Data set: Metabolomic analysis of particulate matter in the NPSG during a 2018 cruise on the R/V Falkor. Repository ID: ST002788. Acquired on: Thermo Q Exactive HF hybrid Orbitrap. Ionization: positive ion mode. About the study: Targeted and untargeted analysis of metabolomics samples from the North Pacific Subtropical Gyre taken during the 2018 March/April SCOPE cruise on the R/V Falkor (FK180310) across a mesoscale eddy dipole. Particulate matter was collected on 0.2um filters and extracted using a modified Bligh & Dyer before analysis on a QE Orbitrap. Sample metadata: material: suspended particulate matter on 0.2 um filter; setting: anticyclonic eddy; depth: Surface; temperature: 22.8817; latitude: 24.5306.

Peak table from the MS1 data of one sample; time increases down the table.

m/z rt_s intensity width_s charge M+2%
115.557 669 5.6e4 20 - -
297.049 669 5.4e4 22 - -
221.117 669 5.4e4 16 - -
376.197 669 5.3e4 17 - -
408.259 669 4.4e4 6 - -
117.102 669 4.3e4 22 - -
248.149 670 2.1e5 197 - -
165.091 670 1.8e5 423 - -
147.117 670 7.6e4 194 - -
218.102 670 5.1e4 13 - -
83.086 670 4.8e4 13 - -
289.164 670 4.3e4 4 - -
197.117 671 1.8e5 331 - -
225.123 671 5.9e4 14 - -
335.189 671 5.7e4 32 - -
96.089 671 5.5e4 12 - -
126.091 671 5.5e4 11 - -
190.956 671 5.4e4 32 - -
327.180 671 5.1e4 39 - -
141.014 671 5.0e4 9 - -
232.118 671 4.9e4 14 - -
254.999 671 4.3e4 7 - -
184.075 673 6.4e4 125 - -
183.113 673 4.6e4 14 - -
196.097 675 7.1e4 202 - -
85.065 676 6.6e4 185 - -
185.154 676 6.4e4 78 - -
154.123 676 6.3e4 206 - -
152.047 676 6.0e4 148 - -
128.954 676 5.6e4 24 - -
278.212 676 5.3e4 24 - -
228.131 676 5.0e4 19 - -
404.264 676 4.9e4 33 - -
346.186 676 4.4e4 7 - -
123.117 677 1.9e5 410 - -
95.049 677 9.1e4 5 - -
98.995 677 7.5e4 190 - -
232.191 677 5.0e4 7 - -
259.008 677 4.9e4 22 - -
241.004 677 4.7e4 27 - -
146.081 678 1.4e5 166 - -
225.112 678 1.3e5 226 - -
275.135 678 6.5e4 12 - -
109.076 678 6.5e4 58 - -
91.030 678 6.4e4 133 - -
106.065 678 5.5e4 58 - -
434.275 678 5.3e4 6 - -
279.001 678 4.2e4 14 - -
227.296 678 4.1e4 17 - -
152.107 678 9.2e4 191 - -
328.978 678 9.0e4 188 - -
163.112 678 8.4e4 198 - -
272.970 678 6.7e4 151 - -
152.082 678 5.5e4 13 - -
337.204 678 4.6e4 12 - -
294.155 678 4.4e4 16 - -
285.133 678 3.9e4 7 - -
194.118 679 2.1e5 574 - -
166.086 679 1.2e5 142 - -
131.070 679 8.5e4 200 - -
95.049 679 7.6e4 9 - -
96.045 679 6.9e4 155 - -
140.081 679 5.6e4 5 - -
184.105 679 5.1e4 29 - -
183.113 679 4.8e4 9 - -
290.269 679 4.1e4 32 - -
165.064 680 1.8e5 93 - -
97.040 680 6.6e4 206 - -
207.138 680 5.2e4 5 - -
236.113 681 7.9e4 11 - -
198.149 681 6.8e4 207 - -
142.123 681 4.9e4 6 - -
253.965 681 4.7e4 14 - -
247.129 682 9.7e4 15 - -
124.004 682 7.4e4 188 - -
223.987 682 5.2e4 20 - -
167.143 682 4.9e4 18 - -
140.015 682 4.8e4 5 - -
496.917 682 4.8e4 12 - -
286.165 683 5.9e4 26 - -
398.968 683 5.5e4 5 - -
224.037 683 5.2e4 17 - -
450.270 683 4.3e4 18 - -
448.254 683 4.1e4 13 - -
95.049 684 7.9e4 10 - -
113.096 685 6.3e4 110 - -
295.190 685 4.8e4 14 - -
206.077 687 4.9e4 31 - -
165.114 688 7.4e4 160 - -
175.112 689 5.9e4 50 - -
113.071 689 5.8e4 87 - -
137.060 689 5.8e4 37 - -
267.061 689 4.9e4 5 - -
218.102 689 4.9e4 11 - -
271.154 690 9.8e4 301 - -
197.154 690 8.5e4 200 - -
439.995 690 4.7e4 30 - -
126.091 690 4.7e4 11 - -
256.154 690 3.8e4 6 - -
171.149 691 1.9e5 632 - -
227.082 691 1.6e5 17 - -
414.980 691 6.6e4 25 - -
251.164 691 5.1e4 9 - -
95.546 691 4.5e4 13 - -
140.015 691 4.5e4 6 - -
140.107 691 4.4e4 32 - -
160.012 691 4.2e4 11 - -
228.131 691 4.2e4 13 - -
153.102 691 4.1e4 8 - -
149.023 692 2.3e5 620 - -
116.107 692 2.0e5 196 - -
99.056 692 1.9e5 145 - -
195.138 692 1.7e5 401 - -
89.071 692 1.6e5 5 - -
127.087 692 1.4e5 7 - -
201.112 692 1.4e5 185 - -
209.117 692 1.2e5 357 - -
99.092 692 1.1e5 11 - -
140.082 692 1.1e5 29 - -
131.082 692 1.1e5 36 - -
151.123 692 1.0e5 263 - -
90.092 692 1.0e5 146 - -
138.055 692 7.8e4 29 - -
87.056 692 7.8e4 25 - -
117.103 692 7.5e4 29 - -
214.144 692 7.2e4 202 - -
241.107 692 7.2e4 209 - -
116.118 692 7.0e4 43 - -
128.071 692 6.9e4 191 - -
172.133 692 6.8e4 178 - -
112.051 692 6.6e4 54 - -
338.217 692 6.5e4 102 - -
122.072 692 6.4e4 99 - -
207.102 692 5.3e4 15 - -
275.149 692 5.0e4 43 - -
152.082 692 5.0e4 10 - -
141.014 692 4.8e4 19 - -
188.092 692 4.6e4 8 - -
220.118 692 4.5e4 12 - -
216.123 692 4.4e4 20 - -
348.238 692 4.2e4 14 - -
149.082 692 4.1e4 8 - -
211.133 693 2.9e5 404 - -
278.160 693 2.2e5 194 - -
285.170 693 9.6e4 279 - -
136.076 693 8.3e4 410 - -
170.089 693 8.2e4 185 - -
251.128 693 6.4e4 163 - -
337.205 693 5.6e4 14 - -
172.116 693 5.1e4 34 - -
119.069 693 4.1e4 27 - -
95.049 694 9.5e4 7 - -
187.144 694 8.2e4 43 - -
223.057 694 6.3e4 22 - -
223.096 694 6.3e4 64 - -
243.159 694 5.5e4 12 - -
404.228 694 3.9e4 10 - -
346.222 696 8.5e4 192 - -
287.149 696 5.4e4 52 - -
142.123 696 5.0e4 14 - -
304.175 697 1.8e5 197 - -
171.959 697 1.0e5 188 - -
382.243 697 7.7e4 190 - -
299.149 697 5.1e4 24 - -
247.961 697 4.6e4 8 - -
388.233 697 4.5e4 5 - -
115.557 697 4.4e4 10 - -
273.133 697 7.5e4 187 - -
278.212 697 4.8e4 5 - -
346.186 697 4.4e4 12 - -
203.091 697 4.0e4 14 - -
271.190 697 3.8e4 9 - -
269.035 698 1.8e5 176 - -
362.217 698 1.7e5 193 - -
376.233 698 1.2e5 192 - -
420.259 698 7.8e4 194 - -
304.212 698 5.4e4 52 - -
354.939 698 5.3e4 13 - -
90.055 698 5.3e4 32 - -
308.207 698 5.1e4 19 - -
450.270 698 4.9e4 14 - -
120.973 698 4.4e4 6 - -
344.207 698 4.2e4 12 - -
185.117 699 1.2e5 226 - -
290.196 699 1.0e5 192 - -
241.004 699 4.8e4 18 - -
243.123 700 1.3e5 268 - -
173.031 700 8.5e4 11 - -
366.212 700 7.1e4 90 - -
396.037 700 6.0e4 32 - -
335.189 700 5.3e4 61 - -
272.186 700 5.1e4 25 - -
438.998 700 5.0e4 20 - -
286.165 700 4.8e4 54 - -
230.175 700 4.6e4 13 - -
192.062 701 1.4e5 193 - -
284.988 701 1.3e5 190 - -
313.143 701 6.2e4 112 - -
338.217 701 5.9e4 75 - -
106.066 701 5.1e4 11 - -
225.123 701 4.3e4 10 - -
172.116 701 4.3e4 5 - -
391.284 702 6.1e4 97 - -
264.181 702 4.3e4 7 - -
325.201 703 5.0e4 6 - -
144.052 703 3.9e4 10 - -
273.170 704 4.8e4 25 - -
501.914 704 4.2e4 13 - -
130.933 704 4.0e4 5 - -
167.071 706 5.5e4 15 - -
414.981 706 5.1e4 16 - -
207.138 706 4.8e4 27 - -
125.020 706 3.8e4 9 - -
332.207 707 9.6e4 199 - -
95.050 707 9.2e4 11 - -
274.274 707 8.1e4 299 - -
227.212 707 5.3e4 74 - -
228.131 707 4.9e4 8 - -
258.170 707 4.6e4 7 - -
256.154 707 4.5e4 10 - -
84.045 707 4.3e4 22 - -
330.191 707 4.2e4 8 - -
238.035 707 4.1e4 8 - -
434.239 707 4.0e4 8 - -
143.067 707 8.9e4 81 - -
394.244 707 6.3e4 189 - -
179.143 707 5.8e4 83 - -
410.238 707 4.8e4 15 - -
84.081 707 4.1e4 6 - -
226.144 708 5.6e4 43 - -
207.102 708 5.4e4 11 - -
183.113 708 4.5e4 16 - -
167.013 709 1.1e5 145 - -
311.185 709 6.1e4 83 - -
175.112 709 5.4e4 36 - -
160.012 709 4.2e4 18 - -
438.270 709 4.1e4 7 - -
101.985 710 7.9e4 189 - -
261.133 710 6.5e4 93 - -
253.965 710 5.9e4 78 - -
278.211 710 5.4e4 70 - -
142.123 710 4.7e4 61 - -
127.112 710 4.7e4 20 - -
87.056 710 4.0e4 7 - -
190.957 711 5.5e4 80 - -
240.123 711 4.8e4 8 - -
397.971 711 4.6e4 6 - -
337.205 711 4.4e4 12 - -
285.133 711 4.4e4 5 - -
153.102 712 4.9e4 25 - -
107.049 712 4.2e4 5 - -
220.118 713 4.1e4 9 - -
143.055 714 6.4e4 159 - -
173.117 715 4.9e4 16 - -
221.154 715 4.0e4 16 - -
330.191 715 3.9e4 5 - -
152.036 717 8.3e4 192 - -
95.049 717 7.9e4 6 - -
149.133 717 5.0e4 17 - -
272.186 717 4.9e4 24 - -
300.181 717 4.5e4 27 - -
368.228 717 4.5e4 5 - -
119.069 717 4.1e4 10 - -
223.987 717 5.9e4 82 - -
327.180 717 5.0e4 33 - -
115.557 717 4.6e4 19 - -
184.105 717 4.5e4 14 - -
277.199 717 4.3e4 13 - -
96.089 717 4.3e4 16 - -
140.015 718 5.5e4 28 - -
249.185 718 4.5e4 19 - -
200.128 718 3.8e4 9 - -
294.155 718 3.8e4 7 - -
172.116 719 5.4e4 14 - -
378.249 719 4.3e4 19 - -
264.181 719 4.2e4 9 - -
122.105 719 3.9e4 7 - -
102.022 720 1.2e5 168 - -
125.020 720 3.9e4 12 - -
149.060 722 6.6e4 98 - -
141.014 722 5.7e4 51 - -
126.091 722 5.7e4 35 - -
346.186 722 4.6e4 8 - -
202.108 723 4.8e4 15 - -
158.981 723 4.1e4 6 - -
237.987 724 1.7e5 160 - -
143.011 724 1.7e5 193 - -
119.086 724 1.4e5 204 - -
95.049 724 9.0e4 10 - -
169.050 724 8.9e4 196 - -
138.055 724 6.2e4 62 - -
297.049 724 5.7e4 43 - -
160.097 724 5.7e4 57 - -
299.149 724 5.3e4 8 - -
226.144 724 4.9e4 53 - -
226.107 724 4.8e4 5 - -
243.159 724 4.3e4 15 - -
107.050 724 4.1e4 5 - -
439.995 724 4.1e4 11 - -
126.035 725 4.5e4 5 - -
290.269 725 4.4e4 19 - -
111.067 725 3.8e4 7 - -
90.055 726 3.9e4 4 - -
308.207 726 5.4e4 21 - -
376.196 726 4.8e4 21 - -
139.087 726 4.1e4 7 - -
120.973 726 3.9e4 5 - -
142.054 727 1.9e5 193 - -
140.067 727 6.9e4 141 - -
130.050 728 5.4e4 53 - -
206.077 728 4.7e4 17 - -
227.201 728 4.3e4 7 - -
279.159 728 4.1e4 14 - -
182.024 729 1.5e5 178 - -
231.123 729 5.9e4 97 - -
390.212 729 5.6e4 71 - -
185.154 729 5.5e4 36 - -
95.546 729 5.3e4 23 - -
327.180 729 5.0e4 7 - -
501.914 729 4.8e4 15 - -
222.149 729 4.8e4 38 - -
105.954 729 4.7e4 9 - -
186.160 729 4.5e4 8 - -
227.293 729 4.3e4 16 - -
128.107 729 4.1e4 6 - -
177.127 730 8.9e4 299 - -
95.049 730 8.7e4 8 - -
285.030 730 6.3e4 72 - -
183.078 730 6.0e4 54 - -
207.138 730 5.8e4 23 - -
272.149 730 5.4e4 25 - -
149.133 730 5.4e4 54 - -
207.102 730 5.3e4 25 - -
203.092 730 4.8e4 10 - -
225.123 730 4.3e4 18 - -
112.062 730 4.3e4 15 - -
247.961 731 4.8e4 31 - -
87.056 731 4.6e4 21 - -
294.155 731 4.5e4 23 - -
243.016 731 4.2e4 8 - -
402.249 731 4.1e4 9 - -
119.069 732 4.5e4 8 - -
167.047 733 1.5e5 193 - -
358.222 734 5.0e4 5 - -
153.033 735 1.0e5 133 - -
226.180 735 7.2e4 200 - -
246.134 735 6.5e4 101 - -
295.191 735 6.0e4 29 - -
173.081 735 4.8e4 34 - -
143.107 735 4.0e4 11 - -
140.997 735 3.8e4 9 - -
177.055 736 4.6e4 22 - -
195.974 736 9.3e4 83 - -
184.057 736 5.9e4 105 - -
223.097 736 5.7e4 77 - -
292.139 736 5.7e4 44 - -
225.123 736 4.9e4 12 - -
84.081 736 4.2e4 10 - -
96.958 738 5.8e4 101 - -
237.112 738 4.1e4 6 - -
414.980 739 5.9e4 22 - -
290.269 739 5.3e4 16 - -
396.037 739 5.1e4 6 - -
254.999 739 5.1e4 24 - -
218.102 739 4.4e4 7 - -
239.985 740 7.5e4 135 - -
243.159 740 4.3e4 5 - -
111.056 741 1.1e5 520 - -
153.102 741 5.2e4 5 - -
404.264 741 4.5e4 13 - -
91.030 742 5.7e4 17 - -
376.197 742 4.7e4 15 - -
226.107 742 4.3e4 15 - -
228.131 742 4.0e4 11 - -
283.283 743 6.0e4 68 - -
153.127 743 5.3e4 50 - -
279.159 743 5.2e4 5 - -
175.112 743 5.1e4 34 - -
130.933 743 4.6e4 32 - -
501.914 743 4.0e4 6 - -
127.112 744 5.1e4 26 - -
240.123 744 4.6e4 11 - -
128.954 745 7.0e4 78 - -
167.071 745 4.7e4 13 - -
120.972 745 4.5e4 7 - -
267.977 745 4.2e4 5 - -
165.064 745 1.6e5 6 - -
221.023 745 1.3e5 141 - -
119.069 745 5.0e4 28 - -
275.149 745 4.4e4 16 - -
346.186 745 4.3e4 21 - -
327.180 745 4.2e4 11 - -
438.998 746 5.1e4 34 - -
117.103 746 4.5e4 32 - -
139.087 746 4.4e4 16 - -
238.988 747 7.8e4 126 - -
137.060 747 5.7e4 68 - -
408.259 747 5.5e4 31 - -
113.096 747 5.1e4 43 - -
259.118 747 4.2e4 10 - -
